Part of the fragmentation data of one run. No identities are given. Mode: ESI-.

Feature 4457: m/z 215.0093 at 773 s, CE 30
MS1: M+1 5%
114.9341   1%, 148.0794   1%, 197.1170   1%, 215.0095   100%.

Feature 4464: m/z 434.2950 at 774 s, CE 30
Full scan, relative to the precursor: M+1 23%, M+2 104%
152.9946   2%, 255.2344   1%, 434.2953   100%.

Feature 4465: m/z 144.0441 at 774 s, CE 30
74.0231   2%, 83.0485   2%, 99.9244   12%, 100.0754   4%, 100.9244   8%, 100.9321   6%, 101.0594   3%, 101.9227   16%, 101.9286   3%, 102.0546   3%, 115.9193   100%, 116.9272   4%, 144.0443   37%.

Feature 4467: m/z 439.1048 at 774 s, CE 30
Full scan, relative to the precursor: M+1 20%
61.9865   57%, 103.0388   45%, 140.8385   14%, 196.1941   14%, 198.0430   16%, 269.0341   100%, 270.0348   27%, 271.0305   16%.

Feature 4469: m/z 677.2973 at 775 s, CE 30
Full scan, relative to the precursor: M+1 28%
82.9526   10%, 112.9841   46%, 133.9522   7%, 152.9953   35%, 199.0767   46%, 217.0155   8%, 227.1086   50%, 238.1850   7%, 275.1697   11%, 357.0469   7%, 483.2188   100%, 557.2487   9%.

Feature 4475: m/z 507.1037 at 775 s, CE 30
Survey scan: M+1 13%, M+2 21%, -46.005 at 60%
61.9865   4%, 85.8904   3%, 103.0382   5%, 133.9482   3%, 135.0455   2%, 281.2492   43%, 282.2529   12%, 309.2835   3%, 310.2797   3%, 329.0013   5%, 347.0097   5%, 461.0989   100%, 462.0986   22%.

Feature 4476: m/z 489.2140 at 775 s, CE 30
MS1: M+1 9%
57.8924   43%, 60.9149   44%, 61.9866   83%, 84.9494   100%, 87.0069   59%, 163.1519   50%, 190.8190   50%, 235.8312   47%, 290.9305   50%, 290.9696   57%, 345.7268   56%, 412.9915   49%.

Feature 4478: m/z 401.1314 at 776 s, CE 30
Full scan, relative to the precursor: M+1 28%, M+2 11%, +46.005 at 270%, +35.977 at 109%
238.9871   2%, 251.0234   8%, 269.0343   100%, 270.0347   11%, 287.0454   4%.

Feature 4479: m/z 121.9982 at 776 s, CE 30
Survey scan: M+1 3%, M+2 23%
61.9866   4%, 65.9970   16%, 66.0332   3%, 67.0284   2%, 94.0283   100%, 94.9790   8%, 95.0122   29%, 95.0235   8%, 105.0973   2%, 121.9989   16%.

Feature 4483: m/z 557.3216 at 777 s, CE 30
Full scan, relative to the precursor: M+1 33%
61.9868   100%, 255.2325   6%, 281.2495   7%.

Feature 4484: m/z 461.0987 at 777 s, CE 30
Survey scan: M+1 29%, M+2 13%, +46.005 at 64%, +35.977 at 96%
61.9441   3%, 61.9865   4%, 152.9946   5%, 279.2337   21%, 284.1748   4%, 310.9907   6%, 328.9998   40%, 330.0049   4%, 347.0115   30%, 443.0895   14%, 461.0987   100%.

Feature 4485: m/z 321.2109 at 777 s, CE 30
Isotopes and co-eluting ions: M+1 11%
79.9556   1%, 134.1481   1%, 153.0173   1%, 193.8942   1%, 209.1945   1%, 245.7739   1%, 321.2110   100%.

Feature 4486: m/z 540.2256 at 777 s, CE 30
224.0690   11%, 255.2333   100%, 256.2366   7%, 480.3104   10%.

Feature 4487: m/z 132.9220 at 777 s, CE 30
71.0120   3%, 72.9915   3%, 90.0082   9%, 107.0351   8%, 115.0023   4%, 115.9194   100%, 116.9195   7%, 132.9216   12%.

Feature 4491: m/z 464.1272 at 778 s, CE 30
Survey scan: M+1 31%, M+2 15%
61.9868   100%, 78.9574   3%, 140.0103   4%, 196.0374   8%, 267.2699   3%.

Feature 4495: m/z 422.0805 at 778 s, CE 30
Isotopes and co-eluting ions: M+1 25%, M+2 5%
61.9869   100%, 94.9786   2%.

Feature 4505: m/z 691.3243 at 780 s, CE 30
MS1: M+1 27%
78.9575   44%, 96.9676   3%, 125.0959   6%, 152.9948   100%, 171.0055   85%, 201.1126   4%, 227.0325   3%, 245.0435   3%, 255.2339   3%, 281.2484   5%, 283.2657   4%, 309.2805   10%, 388.9673   3%, 463.2841   10%.

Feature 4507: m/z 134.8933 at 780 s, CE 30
92.0240   3%, 99.9242   1%, 134.8934   100%.

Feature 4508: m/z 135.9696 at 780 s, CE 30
65.9968   3%, 80.9636   8%, 92.0239   34%, 92.0489   6%, 93.0331   54%, 94.0283   3%, 99.9244   16%, 100.9243   3%, 108.0440   3%, 109.0029   56%, 109.9402   2%, 135.9698   100%.

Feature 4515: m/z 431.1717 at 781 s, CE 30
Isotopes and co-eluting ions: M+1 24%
75.0645   9%, 115.0795   9%, 115.9190   16%, 127.0496   64%, 128.0115   9%, 128.0336   12%, 145.0607   100%, 152.9945   51%, 177.9029   71%, 178.9091   43%, 197.8020   9%, 260.9024   10%, 418.4265   10%.

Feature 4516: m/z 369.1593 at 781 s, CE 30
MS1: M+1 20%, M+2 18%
61.8527   11%, 61.9866   13%, 66.1016   13%, 70.1552   13%, 74.3830   11%, 81.7494   11%, 88.6157   13%, 92.6737   100%, 210.7320   13%, 230.6500   14%.

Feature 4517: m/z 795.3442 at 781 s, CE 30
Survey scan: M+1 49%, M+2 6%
73.9905   2%, 78.9570   3%, 119.0978   2%, 227.1075   100%, 228.1104   3%, 255.2334   5%, 279.2320   5%, 281.2491   5%, 301.1461   22%, 304.1334   3%, 438.2600   2%, 701.2746   3%, 752.9400   3%.

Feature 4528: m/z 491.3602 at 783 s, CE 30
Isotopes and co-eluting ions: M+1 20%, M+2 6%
89.0226   2%, 303.2338   5%, 433.2639   100%, 434.2645   18%.

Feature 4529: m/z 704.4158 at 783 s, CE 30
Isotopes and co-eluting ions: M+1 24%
51.0360   2%, 52.9804   2%, 57.0327   12%, 61.9867   3%, 67.0884   3%, 78.9572   4%, 83.0487   81%, 137.0960   67%, 152.9954   3%, 165.0060   3%, 168.0422   5%, 181.0863   76%, 224.0687   6%, 255.2332   100%, 283.2663   5%, 349.7809   3%, 428.9611   3%, 480.3074   11%.

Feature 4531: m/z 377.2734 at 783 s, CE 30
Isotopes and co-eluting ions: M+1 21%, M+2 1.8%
61.9865   73%, 63.9186   65%, 94.9787   100%, 163.0280   70%, 175.9579   77%, 218.8057   85%.

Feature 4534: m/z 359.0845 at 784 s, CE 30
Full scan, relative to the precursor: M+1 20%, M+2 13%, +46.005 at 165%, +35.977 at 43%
74.0231   4%, 94.9793   4%, 208.9758   11%, 210.9549   7%, 226.9867   100%, 227.9870   8%, 244.9975   6%, 251.0231   7%, 269.0343   81%, 270.0343   8%, 323.2056   6%.

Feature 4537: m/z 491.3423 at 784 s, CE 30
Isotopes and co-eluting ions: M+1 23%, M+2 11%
89.0226   5%, 303.2346   2%, 433.2637   100%, 434.2662   19%.

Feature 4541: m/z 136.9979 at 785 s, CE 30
65.9969   10%, 93.0331   98%, 93.0440   15%, 94.0282   10%, 99.9241   12%, 109.0029   100%.

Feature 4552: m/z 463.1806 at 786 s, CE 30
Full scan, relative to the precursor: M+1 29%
61.9868   100%, 78.9576   3%, 103.0383   2%, 140.0102   5%, 196.0376   11%, 267.2702   4%, 330.9994   2%.

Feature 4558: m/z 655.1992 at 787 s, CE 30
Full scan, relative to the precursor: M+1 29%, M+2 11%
78.9574   73%, 115.9193   36%, 116.9270   43%, 150.9784   17%, 152.9947   100%, 172.9537   29%, 179.8911   76%, 180.8993   45%, 196.8941   89%, 221.9023   17%, 235.9188   43%, 236.9259   86%, 237.9309   16%, 292.9537   17%, 310.9622   17%, 388.9702   18%, 389.9679   16%, 390.9667   17%.

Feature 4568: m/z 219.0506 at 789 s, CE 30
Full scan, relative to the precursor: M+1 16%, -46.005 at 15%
88.0384   100%, 146.0807   29%, 172.9568   59%.

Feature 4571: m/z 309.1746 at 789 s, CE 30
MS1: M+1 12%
96.9586   10%, 309.1747   100%.

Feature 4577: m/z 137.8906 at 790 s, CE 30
65.9968   9%, 93.0331   44%, 93.0440   6%, 94.0283   9%, 94.0361   6%, 95.0233   2%, 99.9242   11%, 109.0029   46%, 110.0062   3%, 111.0186   2%, 137.8905   100%.

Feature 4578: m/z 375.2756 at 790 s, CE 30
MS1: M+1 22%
54.9264   68%, 64.9676   72%, 118.8604   78%, 149.8901   76%, 163.9220   79%, 241.1169   86%, 283.3443   98%, 318.7029   84%, 369.8894   100%.

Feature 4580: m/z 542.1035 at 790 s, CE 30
61.9868   34%, 168.0419   2%, 224.0690   13%, 225.0721   5%, 242.0794   3%, 255.2332   63%, 256.2365   100%, 257.2395   13%, 276.8790   2%, 481.3133   13%, 482.3177   3%.

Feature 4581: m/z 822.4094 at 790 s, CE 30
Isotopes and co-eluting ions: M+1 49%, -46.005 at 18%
59.9863   30%, 61.9866   67%, 75.8721   37%, 96.9089   51%, 223.7553   38%, 227.1076   58%, 255.2335   62%, 279.2325   63%, 281.2484   60%, 283.2647   100%, 327.2331   40%, 475.1886   54%.

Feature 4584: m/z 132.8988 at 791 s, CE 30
71.0120   3%, 90.0084   7%, 107.0350   5%, 115.0020   3%, 115.9194   96%, 116.9195   7%, 132.8990   100%.

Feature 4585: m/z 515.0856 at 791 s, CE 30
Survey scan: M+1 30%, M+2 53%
68.9942   14%, 112.9842   46%, 347.0117   100%, 348.0107   14%, 365.0211   3%, 383.1219   4%, 461.0984   18%, 462.1007   3%.

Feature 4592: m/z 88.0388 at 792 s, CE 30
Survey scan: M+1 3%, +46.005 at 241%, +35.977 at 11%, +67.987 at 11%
59.0123   5%, 71.0120   3%, 88.0388   100%.

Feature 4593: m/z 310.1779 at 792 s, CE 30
74.0230   5%, 79.9554   2%, 86.8626   2%, 96.9586   35%, 105.0511   2%, 109.8540   2%, 179.0191   7%, 183.0116   10%, 184.0187   3%, 197.0297   2%, 199.1675   2%, 216.0089   2%, 237.9898   3%, 293.2116   3%, 310.1781   100%.

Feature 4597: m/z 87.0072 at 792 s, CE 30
59.0122   5%, 87.0072   100%.

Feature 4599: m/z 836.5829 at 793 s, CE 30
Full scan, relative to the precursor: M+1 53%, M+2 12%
59.0122   6%, 78.9575   7%, 107.0851   3%, 152.9947   13%, 177.1637   5%, 229.1957   14%, 255.2326   6%, 283.2411   60%, 283.2656   12%, 284.2468   5%, 303.2321   6%, 327.2336   100%, 328.2367   13%, 329.2490   3%, 377.2458   5%, 448.3204   16%, 466.3317   51%, 467.3341   5%.

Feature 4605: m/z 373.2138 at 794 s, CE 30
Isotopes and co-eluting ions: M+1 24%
50.0466   23%, 57.0097   19%, 88.0389   25%, 99.9185   23%, 298.2014   24%, 337.1841   26%, 343.0463   100%, 358.0703   94%.

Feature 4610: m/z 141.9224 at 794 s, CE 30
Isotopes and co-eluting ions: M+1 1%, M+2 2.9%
99.9243   100%, 100.9244   8%, 109.9325   12%, 141.9225   12%.

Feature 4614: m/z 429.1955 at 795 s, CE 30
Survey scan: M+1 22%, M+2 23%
99.9246   2%, 100.9322   5%, 115.9193   100%, 116.9194   6%, 116.9273   5%, 172.9539   6%.

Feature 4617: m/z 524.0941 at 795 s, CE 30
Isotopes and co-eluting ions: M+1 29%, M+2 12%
61.9868   100%, 96.9582   7%, 152.9946   19%, 347.0111   16%, 391.2345   15%, 392.2362   7%, 461.0980   2%.

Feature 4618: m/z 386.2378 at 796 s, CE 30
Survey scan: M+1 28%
53.9103   1%, 89.0225   3%, 112.9526   2%, 113.0779   2%, 125.8564   2%, 231.0567   2%, 318.8094   2%, 355.7903   2%, 364.3882   2%, 386.2380   100%.

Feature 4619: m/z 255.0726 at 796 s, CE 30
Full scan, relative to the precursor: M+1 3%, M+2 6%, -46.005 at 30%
51.0353   51%, 83.0639   57%, 119.0485   68%, 208.0435   73%, 209.0657   61%, 219.8447   100%, 237.9002   62%, 246.8309   62%.

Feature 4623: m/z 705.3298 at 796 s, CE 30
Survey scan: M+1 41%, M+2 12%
227.1075   100%, 228.1105   8%, 283.1342   12%, 301.1449   16%, 511.2497   92%, 512.2528   17%, 585.2866   30%, 586.2906   7%.

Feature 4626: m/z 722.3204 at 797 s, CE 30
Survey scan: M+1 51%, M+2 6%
61.9868   100%.

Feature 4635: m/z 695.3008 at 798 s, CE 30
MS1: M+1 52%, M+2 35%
54.0322   8%, 61.9865   8%, 66.9866   7%, 78.9574   40%, 82.9526   11%, 108.9302   9%, 116.9276   9%, 141.1182   10%, 143.0699   34%, 152.9951   59%, 171.1019   10%, 255.2334   14%, 277.2161   10%, 279.2334   100%, 280.2375   11%, 281.2516   8%, 283.2671   11%, 682.7889   10%.

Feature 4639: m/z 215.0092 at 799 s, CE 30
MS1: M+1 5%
53.9969   1%, 56.0644   1%, 59.0122   2%, 215.0094   100%.

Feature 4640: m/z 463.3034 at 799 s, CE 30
61.9869   100%, 78.9575   19%, 140.0106   24%, 152.9947   2%, 196.0374   44%, 197.0408   4%, 265.2540   11%, 266.2567   3%, 267.2691   2%, 401.2458   4%, 463.3037   16%.

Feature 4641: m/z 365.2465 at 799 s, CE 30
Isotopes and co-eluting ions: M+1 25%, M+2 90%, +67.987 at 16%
53.2582   62%, 56.1734   65%, 63.8648   75%, 73.0490   76%, 79.5681   71%, 82.1707   75%, 82.6542   77%, 95.7699   65%, 107.4784   88%, 115.4193   85%, 171.3083   100%, 245.3869   76%, 317.0955   81%.

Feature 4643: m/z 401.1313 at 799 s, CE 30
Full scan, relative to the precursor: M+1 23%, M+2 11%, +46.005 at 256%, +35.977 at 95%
238.9865   2%, 251.0235   9%, 269.0344   100%, 270.0349   10%, 287.0451   5%.

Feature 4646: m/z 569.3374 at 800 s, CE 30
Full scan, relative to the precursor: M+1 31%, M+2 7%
152.9943   4%, 224.0692   10%, 225.0720   2%, 242.0805   3%, 281.2496   4%, 282.2527   5%, 283.2647   100%, 284.2680   37%, 391.2349   86%, 392.2366   16%, 508.3407   9%, 509.3469   5%, 510.3545   3%, 523.3322   2%.

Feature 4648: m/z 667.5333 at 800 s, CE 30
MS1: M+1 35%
255.2332   100%, 256.2367   9%.

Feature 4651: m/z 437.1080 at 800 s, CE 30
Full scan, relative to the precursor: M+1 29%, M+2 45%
61.9865   6%, 78.9575   22%, 140.0107   18%, 152.9946   12%, 196.0373   34%, 197.0403   3%, 239.2377   11%, 240.2423   2%, 269.0049   3%, 269.0343   100%, 270.0353   9%, 287.0458   3%, 391.2862   2%.

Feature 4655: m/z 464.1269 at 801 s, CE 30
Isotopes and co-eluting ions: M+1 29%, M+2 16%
61.9868   100%, 78.9574   5%, 140.0107   7%, 196.0374   14%, 267.2701   4%, 419.0510   2%.

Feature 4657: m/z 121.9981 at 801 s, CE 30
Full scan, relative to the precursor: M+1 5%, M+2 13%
61.9866   4%, 65.9970   44%, 66.0332   5%, 67.0284   3%, 94.0284   100%, 94.9792   11%, 95.0123   34%, 121.9986   23%.

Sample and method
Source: Mus musculus
Mass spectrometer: Thermo Q Exactive Orbitrap
Method: negative mode
Time: day 21 after surgery
Treatment: unilateral ischemia-reperfusion (UIR)
Material: kidney
Strain: C57BL/6
Sample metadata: chromatography: Reversed phase; ACQUITY UPLC® HSS T3 column
Dataset: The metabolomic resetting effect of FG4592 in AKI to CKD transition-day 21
